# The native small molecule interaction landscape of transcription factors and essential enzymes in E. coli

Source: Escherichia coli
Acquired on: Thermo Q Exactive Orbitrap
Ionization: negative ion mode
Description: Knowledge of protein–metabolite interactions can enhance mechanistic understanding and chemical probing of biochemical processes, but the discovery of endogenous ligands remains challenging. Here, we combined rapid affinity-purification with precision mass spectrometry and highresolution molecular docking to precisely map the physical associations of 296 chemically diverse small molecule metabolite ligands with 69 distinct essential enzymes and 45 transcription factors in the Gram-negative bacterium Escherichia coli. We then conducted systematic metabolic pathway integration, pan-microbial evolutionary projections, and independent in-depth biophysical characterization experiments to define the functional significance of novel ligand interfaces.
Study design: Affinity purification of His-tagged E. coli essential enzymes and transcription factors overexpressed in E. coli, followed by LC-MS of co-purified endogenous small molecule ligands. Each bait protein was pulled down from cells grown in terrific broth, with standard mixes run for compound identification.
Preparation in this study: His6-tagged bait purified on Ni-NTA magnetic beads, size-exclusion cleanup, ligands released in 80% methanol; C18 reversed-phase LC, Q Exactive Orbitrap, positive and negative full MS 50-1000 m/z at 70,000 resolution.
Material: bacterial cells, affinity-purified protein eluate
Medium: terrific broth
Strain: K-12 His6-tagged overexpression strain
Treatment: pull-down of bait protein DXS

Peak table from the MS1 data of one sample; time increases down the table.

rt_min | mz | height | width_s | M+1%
0.15 | 245.103 | 9.9e3 | 15 | -
0.21 | 282.948 | 1.0e4 | 10 | -
0.23 | 151.951 | 1.2e4 | 23 | -
0.23 | 165.076 | 1.2e4 | 18 | -
0.25 | 196.082 | 1.5e4 | 46 | -
0.25 | 168.019 | 1.2e4 | 21 | -
0.30 | 270.904 | 1.6e4 | 27 | -
0.30 | 290.893 | 1.5e4 | 39 | -
0.30 | 160.948 | 1.1e4 | 13 | -
0.30 | 255.087 | 1.0e4 | 13 | -
0.32 | 239.165 | 1.1e4 | 5 | -
0.34 | 123.027 | 1.3e4 | 23 | -
0.34 | 120.080 | 1.2e4 | 31 | -
0.36 | 145.040 | 1.2e4 | 17 | -
0.36 | 310.877 | 1.0e4 | 12 | -
0.36 | 226.181 | 9.6e3 | 14 | -
0.36 | 112.003 | 9.5e3 | 13 | -
0.36 | 173.100 | 9.5e3 | 9 | -
0.38 | 217.071 | 1.3e4 | 8 | -
0.38 | 197.987 | 1.1e4 | 31 | -
0.40 | 166.039 | 9.7e3 | 15 | -
0.40 | 161.023 | 9.6e3 | 26 | -
0.42 | 274.887 | 1.3e4 | 24 | -
0.42 | 225.076 | 1.2e4 | 22 | -
0.42 | 161.060 | 9.5e3 | 8 | -
0.47 | 119.049 | 1.0e4 | 23 | -
0.51 | 135.080 | 1.3e4 | 31 | -
0.51 | 412.823 | 9.4e3 | 10 | -
0.53 | 161.912 | 5.9e4 | 45 | -
0.53 | 148.039 | 1.1e4 | 32 | -
0.53 | 130.094 | 1.1e4 | 17 | -
0.55 | 186.157 | 1.2e4 | 41 | -
0.57 | 336.815 | 1.5e4 | 32 | -
0.57 | 313.165 | 1.2e4 | 40 | -
0.57 | 214.859 | 1.2e4 | 32 | -
0.60 | 221.118 | 1.4e4 | 27 | -
0.60 | 231.005 | 1.2e4 | 12 | -
0.60 | 129.036 | 1.1e4 | 18 | -
0.60 | 193.107 | 1.1e4 | 17 | -
0.62 | 216.853 | 1.1e5 | 44 | -
0.62 | 368.870 | 1.3e4 | 15 | -
0.62 | 123.055 | 1.2e4 | 21 | -
0.64 | 146.992 | 2.0e4 | 23 | -
0.64 | 402.006 | 1.2e4 | 30 | -
0.64 | 267.232 | 1.1e4 | 14 | -
0.64 | 282.947 | 1.1e4 | 10 | -
0.66 | 121.069 | 1.4e4 | 36 | -
0.66 | 241.071 | 1.3e4 | 24 | -
0.66 | 452.816 | 1.2e4 | 17 | -
0.66 | 239.165 | 1.2e4 | 24 | -
0.66 | 297.959 | 1.2e4 | 31 | -
0.66 | 147.044 | 1.0e4 | 10 | -
0.68 | 1281.975 | 1.5e4 | 19 | -
0.70 | 116.894 | 1.3e4 | 8 | -
0.70 | 144.029 | 1.1e4 | 30 | -
0.70 | 144.102 | 1.0e4 | 14 | -
0.72 | 134.972 | 1.1e4 | 21 | -
0.72 | 311.295 | 1.0e4 | 22 | -
0.72 | 200.136 | 9.9e3 | 6 | -
0.72 | 172.974 | 9.7e3 | 6 | -
0.72 | 214.152 | 9.6e3 | 6 | -
0.75 | 119.049 | 1.0e4 | 8 | -
0.77 | 440.860 | 1.7e4 | 8 | -
0.77 | 134.060 | 1.3e4 | 8 | -
0.77 | 236.173 | 9.7e3 | 18 | -
0.79 | 241.976 | 7.5e4 | 18 | -
0.79 | 286.002 | 3.8e4 | 13 | -
0.79 | 244.985 | 1.5e4 | 44 | -
0.81 | 191.070 | 1.6e4 | 26 | -
0.81 | 277.144 | 1.4e4 | 17 | -
0.81 | 179.107 | 1.3e4 | 5 | -
0.81 | 144.991 | 1.1e4 | 14 | -
0.81 | 197.986 | 1.1e4 | 10 | -
0.87 | 208.934 | 5.5e4 | 5 | -
0.89 | 160.060 | 1.2e5 | 20 | -
0.91 | 219.087 | 1.2e5 | 7 | -
0.91 | 170.045 | 1.2e5 | 6 | -
0.91 | 233.066 | 1.1e5 | 5 | -
0.91 | 184.060 | 1.1e5 | 6 | -
0.91 | 245.066 | 1.1e5 | 5 | -
0.91 | 169.050 | 1.1e5 | 8 | -
0.91 | 198.076 | 1.0e5 | 6 | -
0.91 | 323.134 | 1.0e5 | 6 | -
0.91 | 341.145 | 1.0e5 | 6 | -
0.91 | 259.082 | 1.0e5 | 5 | -
0.91 | 204.062 | 9.4e4 | 7 | -
0.91 | 199.060 | 9.3e4 | 7 | -
0.91 | 229.071 | 9.2e4 | 6 | -
0.91 | 353.145 | 9.2e4 | 6 | -
0.91 | 196.024 | 9.2e4 | 5 | -
0.91 | 124.003 | 8.4e4 | 6 | -
0.91 | 247.082 | 8.3e4 | 5 | -
0.91 | 216.087 | 8.3e4 | 6 | -
0.91 | 124.039 | 8.2e4 | 7 | -
0.91 | 369.176 | 8.1e4 | 7 | -
0.91 | 261.098 | 8.0e4 | 6 | -
0.91 | 243.087 | 7.8e4 | 6 | -
0.91 | 265.092 | 7.4e4 | 5 | -
0.91 | 355.161 | 7.4e4 | 6 | -
0.91 | 263.113 | 7.3e4 | 6 | -
0.91 | 157.013 | 7.0e4 | 5 | -
0.91 | 182.081 | 7.0e4 | 5 | -
0.91 | 249.061 | 6.9e4 | 5 | -
0.91 | 325.150 | 6.6e4 | 5 | -
0.91 | 337.150 | 6.5e4 | 5 | -
0.91 | 181.013 | 6.4e4 | 5 | -
0.91 | 158.045 | 6.3e4 | 5 | -
0.91 | 242.066 | 6.2e4 | 5 | -
0.91 | 202.071 | 5.3e4 | 5 | -
0.91 | 228.087 | 5.0e4 | 5 | -
0.91 | 154.050 | 4.6e4 | 7 | -
0.91 | 140.070 | 4.6e4 | 6 | -
0.91 | 153.018 | 4.2e4 | 6 | -
0.91 | 255.087 | 3.9e4 | 6 | -
0.91 | 162.048 | 3.9e4 | 5 | -
0.91 | 169.013 | 3.9e4 | 6 | -
0.91 | 415.182 | 3.8e4 | 5 | -
0.91 | 146.044 | 3.7e4 | 5 | -
0.91 | 195.029 | 3.5e4 | 5 | -
0.91 | 172.060 | 3.5e4 | 18 | -
0.94 | 230.103 | 8.2e4 | 6 | -
0.94 | 128.009 | 3.4e4 | 6 | -
0.96 | 226.801 | 8.9e4 | 5 | -
0.96 | 149.951 | 7.1e4 | 6 | -
0.98 | 138.018 | 1.2e5 | 8 | -
0.98 | 245.102 | 9.8e4 | 8 | -
0.98 | 217.107 | 9.0e4 | 7 | -
0.98 | 275.113 | 8.9e4 | 7 | -
0.99 | 135.944 | 1.2e5 | 14 | -
0.99 | 354.859 | 1.1e5 | 5 | -
0.99 | 243.123 | 1.1e5 | 7 | -
0.99 | 159.102 | 1.1e5 | 9 | -
0.99 | 111.007 | 9.8e4 | 10 | -
0.99 | 261.134 | 9.7e4 | 5 | -
0.99 | 273.134 | 9.6e4 | 5 | -
0.99 | 289.129 | 9.5e4 | 7 | -
1.01 | 145.086 | 1.1e5 | 26 | -
1.03 | 443.921 | 1.3e5 | 8 | -
1.03 | 454.912 | 1.2e5 | 6 | -
1.03 | 542.808 | 1.1e5 | 23 | -
1.03 | 124.982 | 9.5e4 | 23 | -
1.05 | 207.138 | 1.2e5 | 7 | -
1.07 | 1017.664 | 1.2e5 | 9 | -
1.07 | 545.851 | 1.2e5 | 6 | -
1.07 | 992.687 | 1.2e5 | 7 | -
1.07 | 164.977 | 1.1e5 | 18 | -
1.07 | 1182.608 | 1.1e5 | 7 | -
1.09 | 1078.641 | 1.2e5 | 8 | -
1.09 | 196.966 | 1.2e5 | 10 | -
1.09 | 926.680 | 1.2e5 | 16 | -
1.11 | 803.068 | 1.2e5 | 9 | -
1.11 | 567.829 | 9.6e4 | 10 | -
1.13 | 378.885 | 9.6e4 | 15 | -
1.15 | 628.829 | 1.2e5 | 10 | -
1.15 | 705.770 | 1.1e5 | 12 | -
1.15 | 1010.674 | 9.7e4 | 8 | -
1.17 | 454.351 | 1.2e5 | 12 | -
1.17 | 133.049 | 1.0e5 | 38 | -
1.17 | 297.922 | 9.3e4 | 13 | -
1.17 | 226.931 | 9.2e4 | 17 | -
1.19 | 230.927 | 1.2e5 | 19 | -
1.19 | 476.836 | 9.7e4 | 11 | -
1.19 | 376.884 | 9.7e4 | 14 | -
1.19 | 199.954 | 8.4e4 | 19 | -
1.21 | 354.859 | 7.0e4 | 13 | -
1.23 | 132.899 | 1.2e5 | 14 | -
1.23 | 323.882 | 9.6e4 | 15 | -
1.23 | 137.891 | 8.6e4 | 17 | -
1.25 | 135.065 | 1.1e5 | 63 | -
1.25 | 295.404 | 8.3e4 | 13 | -
1.25 | 203.986 | 7.5e4 | 17 | -
1.27 | 390.831 | 8.5e4 | 18 | -
1.27 | 456.802 | 6.0e4 | 22 | -
1.27 | 166.039 | 5.4e4 | 38 | -
1.29 | 373.884 | 1.1e5 | 12 | -
1.29 | 147.019 | 7.2e4 | 432 | -
1.29 | 248.913 | 5.4e4 | 13 | -
1.31 | 185.970 | 4.2e4 | 16 | -
1.33 | 384.875 | 1.1e5 | 17 | -
1.33 | 350.838 | 5.5e4 | 22 | -
1.33 | 225.007 | 4.7e4 | 36 | -
1.33 | 1143.622 | 3.8e4 | 8 | -
1.35 | 284.867 | 1.1e5 | 38 | -
1.35 | 147.029 | 6.3e4 | 37 | -
1.35 | 267.123 | 5.2e4 | 21 | -
1.35 | 116.070 | 4.4e4 | 72 | -
1.35 | 324.859 | 3.9e4 | 25 | -
1.39 | 149.023 | 3.5e4 | 341 | -
1.43 | 244.874 | 1.1e5 | 43 | -
1.43 | 136.961 | 5.9e4 | 39 | -
1.43 | 203.055 | 4.2e4 | 26 | -
1.45 | 219.087 | 5.2e4 | 30 | -
1.45 | 217.071 | 5.2e4 | 22 | -
1.45 | 200.055 | 4.7e4 | 27 | -
1.45 | 926.681 | 3.2e4 | 10 | -
1.45 | 118.941 | 3.1e4 | 35 | -
1.47 | 123.007 | 4.3e4 | 368 | -
1.47 | 135.944 | 3.0e4 | 15 | -
1.47 | 239.059 | 2.5e4 | 70 | -
1.49 | 229.071 | 3.1e4 | 16 | -
